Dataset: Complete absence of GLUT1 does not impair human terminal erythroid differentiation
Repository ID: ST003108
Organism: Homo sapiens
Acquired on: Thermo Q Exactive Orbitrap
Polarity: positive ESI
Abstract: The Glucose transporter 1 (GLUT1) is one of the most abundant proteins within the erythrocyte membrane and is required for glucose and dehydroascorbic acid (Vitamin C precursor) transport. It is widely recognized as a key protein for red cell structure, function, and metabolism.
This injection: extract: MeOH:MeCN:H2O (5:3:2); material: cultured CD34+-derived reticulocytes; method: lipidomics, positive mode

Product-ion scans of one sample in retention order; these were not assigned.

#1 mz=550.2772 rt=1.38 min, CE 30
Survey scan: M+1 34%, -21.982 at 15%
peakList <- data.frame(mz = c(353.4249, 317.7685, 175.9104, 173.0806, 163.1694, 120.1068, 92.1044),
  i = c(68, 87, 60, 94, 59, 73, 100))

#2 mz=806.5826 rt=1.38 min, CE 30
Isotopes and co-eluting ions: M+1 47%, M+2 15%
peakList <- data.frame(mz = c(321.2757, 290.1747, 91.4391, 62.1499),
  i = c(100, 93, 85, 75))

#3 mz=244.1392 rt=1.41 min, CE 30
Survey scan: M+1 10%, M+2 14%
peakList <- data.frame(mz = c(212.9893, 184.0819, 179.0762, 162.8833, 161.0658, 160.0456, 144.1082, 143.0561, 142.0348, 137.0294, 125.1625, 124.0244, 119.0191, 101.0087),
  i = c(3, 7, 45, 3, 100, 16, 3, 4, 63, 34, 3, 9, 100, 29))

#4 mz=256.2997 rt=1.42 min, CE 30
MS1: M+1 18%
peakList <- data.frame(mz = c(256.2993, 256.2635, 256.2384, 256.1838),
  i = c(100, 16, 6, 9))

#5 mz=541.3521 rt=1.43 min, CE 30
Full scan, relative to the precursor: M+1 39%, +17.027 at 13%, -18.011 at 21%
peakList <- data.frame(mz = c(373.2009, 273.1370, 263.1653, 233.1533, 219.1747, 211.1329, 207.1029, 203.1073, 181.0861, 170.0438, 161.0957, 155.0690, 92.1030, 57.0706),
  i = c(17, 15, 21, 100, 24, 29, 17, 15, 13, 15, 47, 15, 16, 20))

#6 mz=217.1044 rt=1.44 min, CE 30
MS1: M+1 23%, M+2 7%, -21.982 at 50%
peakList <- data.frame(mz = c(217.1045, 175.9984, 152.9386, 73.9064),
  i = c(100, 8, 8, 7))

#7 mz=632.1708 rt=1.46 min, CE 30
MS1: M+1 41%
peakList <- data.frame(mz = c(632.1666, 316.9504, 184.1932, 184.1745, 167.8028, 92.1027, 72.9401),
  i = c(100, 44, 43, 43, 44, 51, 38))

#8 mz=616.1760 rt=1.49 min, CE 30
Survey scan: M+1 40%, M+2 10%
peakList <- data.frame(mz = c(616.1775, 570.3146, 557.1646, 539.8250, 429.9560, 324.8919, 162.1797, 94.8798),
  i = c(100, 57, 96, 77, 61, 56, 54, 57))

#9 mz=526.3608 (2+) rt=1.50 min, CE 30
peakList <- data.frame(mz = c(868.5498, 779.6415, 526.3613, 385.2727, 265.2050, 251.1643, 209.1163, 144.9241, 135.0806, 123.1171, 102.0919, 97.5011, 92.1041, 91.3233, 91.0544),
  i = c(30, 23, 52, 49, 17, 32, 90, 17, 59, 34, 100, 16, 25, 15, 22))

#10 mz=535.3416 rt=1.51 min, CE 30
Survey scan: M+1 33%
peakList <- data.frame(mz = c(434.6024, 367.1539, 138.3400, 97.5503, 74.0708, 62.0323, 58.3226, 58.1632, 55.8396, 52.6067),
  i = c(38, 100, 39, 37, 32, 32, 36, 33, 33, 34))

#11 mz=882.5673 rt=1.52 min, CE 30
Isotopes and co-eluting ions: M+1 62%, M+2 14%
peakList <- data.frame(mz = c(330.0861, 137.8092, 126.9300, 94.4558, 67.3143),
  i = c(98, 92, 92, 100, 79))

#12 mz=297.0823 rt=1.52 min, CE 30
peakList <- data.frame(mz = c(283.0297, 281.0515, 266.9995, 265.0184, 256.2631, 225.0422, 182.1925, 75.9090, 53.9819),
  i = c(100, 27, 25, 17, 29, 15, 15, 13, 12))

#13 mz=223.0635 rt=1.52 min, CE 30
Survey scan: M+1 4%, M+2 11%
peakList <- data.frame(mz = c(223.0642, 149.0233, 135.1166, 92.1046),
  i = c(88, 100, 38, 56))

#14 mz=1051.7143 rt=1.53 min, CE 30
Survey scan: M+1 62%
peakList <- data.frame(mz = c(866.3580, 781.4830, 693.1592, 573.3746, 541.1523, 367.7334, 256.9442, 207.1236, 112.0629, 92.1025),
  i = c(100, 97, 84, 99, 82, 84, 92, 88, 84, 83))

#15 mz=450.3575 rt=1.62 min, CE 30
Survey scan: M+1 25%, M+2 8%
peakList <- data.frame(mz = c(450.3547, 92.1011, 90.9707, 85.0290, 75.0394),
  i = c(79, 89, 37, 100, 36))

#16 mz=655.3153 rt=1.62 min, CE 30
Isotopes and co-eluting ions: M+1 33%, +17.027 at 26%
peakList <- data.frame(mz = c(252.3396, 95.4792, 94.1829, 92.1027, 84.9385, 84.2326, 73.0878, 58.5435, 50.3469),
  i = c(65, 65, 59, 100, 57, 69, 55, 52, 48))

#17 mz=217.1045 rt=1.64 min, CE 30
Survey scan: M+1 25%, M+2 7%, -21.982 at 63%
peakList <- data.frame(mz = c(217.1046, 167.9009, 92.1034, 92.0666, 73.9612, 62.0186),
  i = c(100, 8, 9, 9, 10, 8))

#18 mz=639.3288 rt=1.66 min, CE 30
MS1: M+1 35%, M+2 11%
peakList <- data.frame(mz = c(639.3258, 541.4022, 333.8949, 299.6870, 272.7269, 224.1083, 153.1453, 124.9307, 116.0475, 104.8739, 92.1024),
  i = c(81, 30, 31, 32, 29, 30, 28, 30, 26, 33, 100))

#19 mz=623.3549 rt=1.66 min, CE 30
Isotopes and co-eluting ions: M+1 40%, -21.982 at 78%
peakList <- data.frame(mz = c(623.3566, 397.7511, 287.2456, 241.8906, 184.0736, 87.8753, 68.9031),
  i = c(100, 13, 13, 13, 23, 12, 10))

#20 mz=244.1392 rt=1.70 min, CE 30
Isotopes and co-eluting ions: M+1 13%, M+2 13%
peakList <- data.frame(mz = c(221.8126, 184.0824, 179.0762, 161.0658, 160.0453, 143.0555, 142.0350, 137.0296, 129.8829, 124.0246, 119.0191, 101.0087, 92.1005, 62.9548, 54.0616),
  i = c(3, 6, 45, 78, 10, 5, 56, 27, 3, 9, 100, 24, 4, 3, 2))

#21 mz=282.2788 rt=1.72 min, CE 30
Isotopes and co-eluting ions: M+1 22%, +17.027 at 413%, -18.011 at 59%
peakList <- data.frame(mz = c(282.2783, 228.2196, 161.0372, 93.0889, 92.1028, 78.8800),
  i = c(100, 7, 7, 7, 13, 6))

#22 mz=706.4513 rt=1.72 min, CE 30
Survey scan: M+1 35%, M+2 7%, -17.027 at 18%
peakList <- data.frame(mz = c(92.7446, 92.1058, 92.0994, 84.4849, 74.4343, 61.8020, 60.3018, 57.0781, 56.1819, 54.7136, 51.8899),
  i = c(38, 100, 71, 34, 34, 29, 30, 35, 34, 35, 37))

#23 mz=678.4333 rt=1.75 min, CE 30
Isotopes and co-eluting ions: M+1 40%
peakList <- data.frame(mz = c(459.1869, 452.1043, 184.0729, 104.1074, 92.1029, 59.9021),
  i = c(13, 12, 100, 38, 30, 9))

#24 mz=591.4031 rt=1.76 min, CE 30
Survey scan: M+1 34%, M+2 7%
peakList <- data.frame(mz = c(164.0027, 92.1020, 90.0532, 88.9532, 86.0703, 59.0613),
  i = c(1, 2, 1, 1, 1, 100))

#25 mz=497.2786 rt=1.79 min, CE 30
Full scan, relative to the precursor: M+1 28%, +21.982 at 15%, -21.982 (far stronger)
peakList <- data.frame(mz = c(497.2765, 184.0726, 92.1029, 76.0855, 59.0612),
  i = c(100, 46, 75, 27, 42))

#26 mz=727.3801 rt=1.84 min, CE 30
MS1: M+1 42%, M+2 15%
peakList <- data.frame(mz = c(727.3790, 577.6883, 380.2246, 308.1894, 181.0549, 172.0840, 157.9939, 70.9954, 62.9983),
  i = c(100, 79, 72, 72, 61, 67, 64, 63, 54))

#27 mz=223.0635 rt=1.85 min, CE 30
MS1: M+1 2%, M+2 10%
peakList <- data.frame(mz = c(149.0231, 134.1138, 96.1246, 92.1035, 86.0087, 50.0060),
  i = c(88, 29, 28, 100, 33, 26))

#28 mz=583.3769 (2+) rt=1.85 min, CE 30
peakList <- data.frame(mz = c(962.0946, 668.9247, 583.3771, 476.3154, 184.1696, 130.7962, 123.1168, 92.1031),
  i = c(34, 33, 100, 69, 32, 26, 32, 76))

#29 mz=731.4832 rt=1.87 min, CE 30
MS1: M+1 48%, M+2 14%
peakList <- data.frame(mz = c(724.0273, 369.2436, 98.8768, 92.1026, 82.0459, 67.0994, 59.0613),
  i = c(5, 6, 5, 6, 4, 5, 100))

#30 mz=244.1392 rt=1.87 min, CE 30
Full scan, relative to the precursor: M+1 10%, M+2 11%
peakList <- data.frame(mz = c(184.0825, 179.0760, 161.0656, 161.0433, 161.0295, 160.0453, 143.0559, 142.0349, 137.0296, 124.0242, 119.0191, 102.0901, 101.0087, 93.8938, 92.1055, 92.1005, 82.9984, 79.1030),
  i = c(5, 38, 85, 4, 4, 13, 4, 54, 30, 9, 100, 4, 25, 3, 4, 4, 3, 3))

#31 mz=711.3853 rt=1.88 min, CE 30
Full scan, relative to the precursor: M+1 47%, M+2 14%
peakList <- data.frame(mz = c(227.0608, 189.2743, 153.6662, 105.5694, 92.1030, 84.1989, 64.5185, 63.8519, 61.3491, 60.2034),
  i = c(24, 27, 22, 22, 100, 22, 22, 24, 22, 18))

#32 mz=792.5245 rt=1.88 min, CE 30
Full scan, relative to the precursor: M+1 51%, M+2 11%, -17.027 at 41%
peakList <- data.frame(mz = c(757.4804, 645.3718, 589.2977, 543.1876, 369.7294, 219.1736, 83.0495),
  i = c(94, 100, 70, 55, 56, 61, 71))

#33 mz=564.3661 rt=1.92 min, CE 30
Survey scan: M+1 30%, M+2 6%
peakList <- data.frame(mz = c(364.2675, 274.7157, 266.2835, 254.9647, 201.1118, 183.8015, 127.0754, 99.9411, 81.0704, 79.9913, 76.0501, 67.0466, 62.9399, 59.9278),
  i = c(24, 28, 34, 23, 100, 25, 41, 21, 96, 22, 26, 23, 23, 19))

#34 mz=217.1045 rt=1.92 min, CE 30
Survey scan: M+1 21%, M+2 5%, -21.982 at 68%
peakList <- data.frame(mz = c(217.1045, 155.0699, 98.9759, 92.1035, 55.0467),
  i = c(100, 13, 6, 15, 5))

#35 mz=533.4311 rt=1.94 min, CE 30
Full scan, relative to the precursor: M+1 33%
peakList <- data.frame(mz = c(533.4318, 416.8623, 359.0638, 223.7975, 92.1065, 92.1012, 59.0612),
  i = c(100, 5, 5, 5, 8, 11, 8))

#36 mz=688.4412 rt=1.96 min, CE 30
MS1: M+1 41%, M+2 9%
peakList <- data.frame(mz = c(599.6875, 535.8225, 514.3296, 259.1692, 219.1011, 208.8921, 184.0724, 92.1039, 88.0070),
  i = c(10, 11, 10, 100, 23, 9, 13, 23, 9))

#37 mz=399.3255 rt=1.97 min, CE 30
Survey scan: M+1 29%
peakList <- data.frame(mz = c(399.3211, 165.9799, 147.8207, 145.9237, 106.8787, 59.0612),
  i = c(100, 33, 35, 41, 46, 72))

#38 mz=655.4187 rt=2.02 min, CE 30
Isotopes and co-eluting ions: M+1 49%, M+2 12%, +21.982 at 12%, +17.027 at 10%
peakList <- data.frame(mz = c(591.4995, 476.9184, 318.0475, 259.1689, 259.1407, 254.9451, 203.1067, 195.9203, 192.9706, 92.1049, 64.9795, 59.0611, 57.0708, 56.0262, 56.0197),
  i = c(2, 2, 2, 100, 2, 2, 6, 2, 2, 3, 2, 2, 2, 1, 2))

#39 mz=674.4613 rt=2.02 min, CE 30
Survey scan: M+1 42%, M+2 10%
peakList <- data.frame(mz = c(583.3586, 527.3001, 489.2467, 471.2367, 433.1846, 415.1746, 379.2495, 365.1925, 323.1848, 285.1328, 267.1515, 267.1222, 219.1744, 205.1218, 163.1115, 161.0808, 149.0596, 107.0493, 101.0601, 92.1035, 83.0496, 57.0708),
  i = c(3, 28, 5, 28, 15, 41, 5, 2, 93, 1, 2, 100, 12, 2, 14, 2, 8, 5, 3, 2, 7, 1))

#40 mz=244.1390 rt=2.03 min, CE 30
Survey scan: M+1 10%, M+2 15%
peakList <- data.frame(mz = c(184.0815, 179.0764, 162.1614, 161.0658, 161.0450, 160.0459, 143.0554, 142.0350, 137.0295, 124.0241, 119.0191, 101.0088, 92.1027, 79.9547, 74.0338),
  i = c(6, 51, 3, 100, 4, 14, 5, 57, 30, 8, 93, 21, 14, 3, 3))

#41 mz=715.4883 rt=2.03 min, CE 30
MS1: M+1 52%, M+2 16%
peakList <- data.frame(mz = c(59.0612),
  i = c(100))

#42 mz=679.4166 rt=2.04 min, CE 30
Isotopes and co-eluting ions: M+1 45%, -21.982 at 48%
peakList <- data.frame(mz = c(679.4174, 401.2265, 289.2790, 219.1747, 184.0751, 156.1550, 92.1011, 59.0613),
  i = c(100, 1, 1, 1, 1, 1, 1, 1))

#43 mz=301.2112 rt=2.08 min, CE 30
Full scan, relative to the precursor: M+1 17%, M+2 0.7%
peakList <- data.frame(mz = c(301.2112, 109.0793, 69.9554, 50.9319),
  i = c(100, 21, 23, 16))

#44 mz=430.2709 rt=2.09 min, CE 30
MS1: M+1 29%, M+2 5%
peakList <- data.frame(mz = c(373.3282, 372.2172, 311.2938, 192.0411, 175.0154, 174.0306, 173.0332, 169.0830, 157.0046, 151.9992, 151.0143, 133.9883, 133.0044, 132.0066, 92.1063, 92.1009, 59.0612, 59.0585),
  i = c(5, 23, 17, 100, 26, 44, 12, 5, 11, 7, 12, 14, 15, 8, 7, 11, 28, 5))

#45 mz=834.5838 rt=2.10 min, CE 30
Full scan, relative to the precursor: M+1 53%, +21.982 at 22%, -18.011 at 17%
peakList <- data.frame(mz = c(524.0122, 445.4135, 314.0679, 297.1820, 200.8924, 184.0732, 105.1200, 86.0968),
  i = c(4, 5, 5, 4, 4, 100, 4, 9))

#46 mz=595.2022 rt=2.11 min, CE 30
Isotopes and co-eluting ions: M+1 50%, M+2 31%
peakList <- data.frame(mz = c(393.1115, 186.1404, 172.2008, 136.9322, 96.9836, 92.1019, 80.9145, 59.0612),
  i = c(4, 4, 4, 4, 4, 6, 4, 100))

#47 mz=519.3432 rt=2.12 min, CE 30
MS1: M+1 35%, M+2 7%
peakList <- data.frame(mz = c(299.0610, 285.1600, 266.9814, 106.1023, 92.1045, 92.0993, 59.0612),
  i = c(14, 12, 14, 10, 15, 11, 100))

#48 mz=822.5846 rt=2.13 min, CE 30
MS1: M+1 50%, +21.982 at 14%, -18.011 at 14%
peakList <- data.frame(mz = c(760.2294, 513.9504, 505.4722, 250.2930, 218.2404, 184.0731),
  i = c(10, 7, 7, 7, 8, 100))

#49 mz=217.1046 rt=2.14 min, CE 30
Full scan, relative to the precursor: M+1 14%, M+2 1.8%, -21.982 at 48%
peakList <- data.frame(mz = c(217.1044, 200.2260, 175.9993, 173.0813, 111.0443),
  i = c(100, 7, 11, 6, 8))

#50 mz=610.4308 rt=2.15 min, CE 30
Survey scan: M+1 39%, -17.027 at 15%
peakList <- data.frame(mz = c(503.3007, 242.8462, 193.1429, 151.0751, 138.9840, 135.1077, 92.1019, 68.9484, 64.9671),
  i = c(23, 24, 23, 98, 21, 22, 100, 20, 19))

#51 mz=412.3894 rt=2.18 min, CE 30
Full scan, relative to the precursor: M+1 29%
peakList <- data.frame(mz = c(326.9812, 295.2107, 180.1287, 127.8751, 92.1044, 59.0612),
  i = c(8, 8, 8, 8, 31, 100))

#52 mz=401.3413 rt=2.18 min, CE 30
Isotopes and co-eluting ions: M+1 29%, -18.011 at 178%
peakList <- data.frame(mz = c(401.3402, 383.3306, 217.0588, 144.1556, 92.1038, 59.0612),
  i = c(100, 54, 50, 39, 90, 96))

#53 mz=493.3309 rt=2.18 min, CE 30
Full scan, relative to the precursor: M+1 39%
peakList <- data.frame(mz = c(299.0179, 269.0805, 251.0698, 234.8648, 128.9601, 92.1064, 92.1009, 59.0611),
  i = c(35, 51, 63, 36, 38, 60, 79, 100))

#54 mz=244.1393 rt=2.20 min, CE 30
peakList <- data.frame(mz = c(179.0765, 161.0658, 160.0461, 142.0349, 137.0297, 124.0246, 119.0191, 101.0088, 92.1055, 92.1004, 69.9888),
  i = c(42, 85, 12, 65, 35, 8, 100, 32, 8, 5, 4))

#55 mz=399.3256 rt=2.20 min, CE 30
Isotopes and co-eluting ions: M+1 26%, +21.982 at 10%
peakList <- data.frame(mz = c(364.1549, 300.9137, 102.8794, 92.1054, 59.0612),
  i = c(38, 40, 35, 46, 100))

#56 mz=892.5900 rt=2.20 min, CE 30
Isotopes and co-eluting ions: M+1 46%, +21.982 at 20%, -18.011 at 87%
peakList <- data.frame(mz = c(789.0709, 644.5602, 184.0725, 105.9637),
  i = c(19, 21, 100, 18))

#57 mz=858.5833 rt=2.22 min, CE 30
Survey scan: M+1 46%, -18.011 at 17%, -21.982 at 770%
peakList <- data.frame(mz = c(675.5131, 401.8158, 216.8894, 184.0736, 157.8663, 130.1106, 127.0998, 92.1027),
  i = c(44, 14, 13, 100, 13, 13, 12, 47))

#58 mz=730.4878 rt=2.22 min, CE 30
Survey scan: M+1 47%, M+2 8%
peakList <- data.frame(mz = c(588.9470, 484.4330, 471.2005, 379.2095, 323.1492, 219.1718, 184.0736, 149.0587, 92.1012, 87.9247, 79.8953, 77.0143),
  i = c(25, 22, 22, 69, 100, 22, 50, 19, 26, 16, 18, 18))

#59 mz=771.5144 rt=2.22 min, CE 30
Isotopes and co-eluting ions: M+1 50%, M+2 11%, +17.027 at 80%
peakList <- data.frame(mz = c(505.1649, 184.0738, 92.1044, 71.9835, 59.0612),
  i = c(14, 13, 42, 11, 100))

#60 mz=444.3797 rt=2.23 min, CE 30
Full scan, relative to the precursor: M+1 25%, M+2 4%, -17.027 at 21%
peakList <- data.frame(mz = c(416.8214, 195.9880, 92.1034, 59.0612),
  i = c(30, 31, 31, 100))

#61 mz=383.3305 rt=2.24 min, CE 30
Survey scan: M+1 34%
peakList <- data.frame(mz = c(383.3293, 241.7705, 239.9622, 159.9652, 148.1573, 92.1028, 81.0704, 59.0615),
  i = c(100, 10, 10, 8, 9, 25, 10, 7))

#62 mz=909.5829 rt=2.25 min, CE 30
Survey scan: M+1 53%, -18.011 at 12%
peakList <- data.frame(mz = c(737.6487, 342.7171, 264.0457, 133.8926, 92.1014),
  i = c(37, 31, 32, 32, 100))

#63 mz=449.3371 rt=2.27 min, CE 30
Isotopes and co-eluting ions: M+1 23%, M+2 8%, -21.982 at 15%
peakList <- data.frame(mz = c(265.7058, 245.2133, 154.0434, 121.8597, 106.8966, 93.0946, 92.1029, 72.9613, 59.0613),
  i = c(17, 18, 18, 19, 17, 17, 48, 17, 100))
